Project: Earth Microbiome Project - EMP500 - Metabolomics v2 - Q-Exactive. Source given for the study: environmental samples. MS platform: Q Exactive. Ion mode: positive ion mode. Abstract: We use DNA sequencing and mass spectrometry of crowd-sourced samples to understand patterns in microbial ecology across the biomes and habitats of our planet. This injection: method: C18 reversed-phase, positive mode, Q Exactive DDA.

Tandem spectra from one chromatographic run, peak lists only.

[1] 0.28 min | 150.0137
```
(62.9821 793)
(120.0031 999)
(150.0137 596)
```

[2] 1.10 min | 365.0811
```
(58.0656 216)
(86.0964 999)
(119.1340 41)
(120.0807 108)
(365.0800 529)
```

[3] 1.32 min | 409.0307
```
(58.0656 287)
(86.0965 999)
(409.0307 358)
```

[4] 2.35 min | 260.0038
```
(58.0656 999)
(84.0809 184)
(86.0964 35)
(129.1023 40)
(147.1126 26)
(250.9981 76)
(260.0036 243)
```

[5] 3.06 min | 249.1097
```
(74.0603 133)
(84.0445 70)
(86.0964 111)
(104.0703 44)
(110.0714 46)
(120.0805 51)
(136.0750 77)
(148.0601 108)
(193.0857 45)
(195.0617 42)
(215.9823 34)
(231.0631 45)
(231.0993 88)
(249.1097 999)
```

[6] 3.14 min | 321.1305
```
(55.0549 51)
(58.0655 64)
(67.0548 62)
(70.0653 65)
(77.9248 43)
(79.0540 47)
(81.0335 58)
(84.0809 56)
(86.0965 121)
(93.0699 71)
(97.0760 76)
(111.0127 52)
(119.0860 62)
(120.0809 84)
(129.1011 58)
(147.0804 72)
(159.0806 67)
(163.0746 69)
(165.0920 62)
(192.7998 46)
(216.1503 119)
(242.1645 87)
(321.1318 999)
```

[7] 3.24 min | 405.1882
```
(70.0653 105)
(72.0808 60)
(84.0444 44)
(86.0965 129)
(114.0913 73)
(120.0808 51)
(129.1021 50)
(277.7039 38)
(387.1778 143)
(395.9806 46)
(405.1882 999)
```

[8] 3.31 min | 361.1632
```
(86.0964 128)
(120.0807 78)
(129.1013 52)
(171.1181 45)
(361.1620 999)
```

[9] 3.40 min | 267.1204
```
(87.0810 41)
(112.1123 48)
(120.0805 141)
(121.0759 47)
(209.0783 81)
(221.1330 55)
(225.0517 47)
(267.1203 999)
```

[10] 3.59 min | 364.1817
```
(54.9773 38)
(70.0658 63)
(86.0964 127)
(91.8704 48)
(99.8813 48)
(120.0806 73)
(204.7893 49)
(239.0888 80)
(241.0618 55)
(278.1348 48)
(305.7215 47)
(346.1688 106)
(364.1786 999)
```

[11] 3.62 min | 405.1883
```
(68.0487 33)
(69.0698 42)
(70.0654 76)
(86.0965 91)
(95.0489 40)
(106.9435 39)
(107.9672 35)
(108.9290 34)
(113.0861 34)
(120.0811 117)
(235.0943 49)
(287.0966 40)
(387.1802 65)
(392.2646 38)
(405.1846 999)
```

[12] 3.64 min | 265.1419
```
(69.0701 67)
(72.0810 157)
(81.0701 87)
(107.0852 105)
(109.1011 73)
(118.0968 61)
(120.0808 136)
(123.0809 63)
(165.1266 63)
(205.1212 83)
(205.1578 76)
(209.0812 93)
(232.9696 77)
(233.1149 151)
(247.1312 86)
(265.1418 999)
```

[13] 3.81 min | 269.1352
```
(59.0685 46)
(81.0700 55)
(141.0478 106)
(143.9872 52)
(181.1018 59)
(209.1323 105)
(223.1477 112)
(232.2297 59)
(251.1236 144)
(269.1332 999)
```

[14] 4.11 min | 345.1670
```
(55.0548 40)
(67.0546 50)
(69.9120 38)
(70.0657 38)
(72.0808 35)
(76.0727 45)
(93.0698 39)
(101.0599 43)
(105.0695 42)
(109.0651 38)
(145.1012 41)
(179.0698 50)
(187.1118 51)
(221.0784 47)
(302.2744 47)
(327.1568 130)
(327.1915 54)
(345.1677 999)
```

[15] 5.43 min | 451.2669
```
(80.3637 17)
(81.3386 15)
(90.1760 17)
(111.4498 18)
(134.7710 16)
(137.7624 15)
(237.6750 18)
(269.5102 17)
(292.4191 18)
(365.1941 235)
(433.2561 717)
(451.2670 999)
```

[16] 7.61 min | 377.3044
```
(55.0547 24)
(57.0703 45)
(67.0546 21)
(69.0702 167)
(71.0858 48)
(81.0700 55)
(83.0856 56)
(93.0699 44)
(95.0855 68)
(97.1012 21)
(107.0855 54)
(109.0648 47)
(109.1012 39)
(121.1012 36)
(123.0803 75)
(123.1168 25)
(135.1165 27)
(140.0375 92)
(149.1324 50)
(157.1011 295)
(159.1168 249)
(171.1167 61)
(179.1430 999)
(193.1583 31)
(197.1327 27)
(251.1789 22)
(253.1953 37)
(359.2944 46)
```

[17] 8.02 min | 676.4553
```
(162.0194 114)
(398.2328 29)
(420.2153 999)
(676.4548 187)
```

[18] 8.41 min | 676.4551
```
(162.0194 130)
(398.2322 33)
(420.2151 999)
(676.4553 245)
```

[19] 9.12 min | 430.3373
```
(90.9765 205)
(158.9639 114)
(226.9517 151)
(327.2426 38)
(430.3366 999)
```

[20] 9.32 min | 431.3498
```
(90.9765 231)
(91.8681 69)
(108.8887 51)
(158.9639 180)
(226.9518 133)
(431.3476 999)
```

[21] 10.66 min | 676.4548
```
(141.9604 53)
(162.0190 214)
(420.2149 999)
(676.4565 185)
```

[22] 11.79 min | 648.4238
```
(150.1828 44)
(162.0196 168)
(168.9913 42)
(204.1348 48)
(269.0277 46)
(299.7063 53)
(392.1832 158)
(420.2147 999)
(460.2296 48)
(502.3302 47)
(648.4232 221)
```

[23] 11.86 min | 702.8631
```
(90.9767 436)
(158.9641 498)
(226.9516 999)
(294.9387 49)
(362.9267 128)
(430.9135 22)
```

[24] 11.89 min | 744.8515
```
(64.9778 572)
(75.8940 35)
(80.0177 34)
(90.9769 69)
(149.0878 37)
(179.2183 37)
(188.0491 40)
(200.9523 999)
(226.9511 40)
(336.9265 274)
(404.9165 98)
(407.9432 42)
(420.2191 206)
(647.3790 46)
(676.4517 48)
(713.6194 44)
```

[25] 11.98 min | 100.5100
```
(57.0704 22)
(57.9353 178)
(58.9431 65)
(58.9610 56)
(59.0608 98)
(59.9307 999)
(72.9374 184)
(75.9455 75)
(88.0041 28)
(89.0020 684)
(90.9477 168)
(93.9559 93)
(98.0072 381)
```

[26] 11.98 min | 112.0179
```
(70.9421 450)
(79.9966 26)
(88.0043 59)
(88.9524 352)
(89.0019 999)
(97.0095 30)
(98.0072 451)
(106.9629 110)
```

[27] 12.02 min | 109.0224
```
(67.9352 380)
(70.9420 24)
(74.9977 21)
(77.0013 132)
(85.9455 24)
(86.0064 999)
(88.9523 28)
(95.0116 81)
```

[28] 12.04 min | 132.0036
```
(62.9294 254)
(72.9374 999)
(73.0286 41)
(80.9927 22)
(88.0042 445)
(89.0020 182)
(90.9032 324)
(90.9477 781)
(97.0094 241)
(98.0072 86)
(99.0032 325)
(100.0241 30)
(104.0087 30)
(108.9138 57)
(108.9583 233)
(113.9636 739)
(115.9639 79)
(117.9594 26)
(121.9661 212)
(122.0192 662)
(126.9243 33)
```

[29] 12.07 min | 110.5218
```
(72.9373 36)
(77.9989 190)
(87.0041 999)
(88.0041 139)
(90.9476 42)
(96.0092 59)
(97.0095 57)
(108.9583 25)
```

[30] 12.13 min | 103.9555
```
(58.0656 24)
(60.9869 44)
(62.9294 346)
(78.9972 141)
(97.0076 999)
(99.0032 90)
```

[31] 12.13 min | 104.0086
```
(58.0656 26)
(60.9869 48)
(62.9294 321)
(78.9972 139)
(97.0076 999)
(99.0032 101)
```
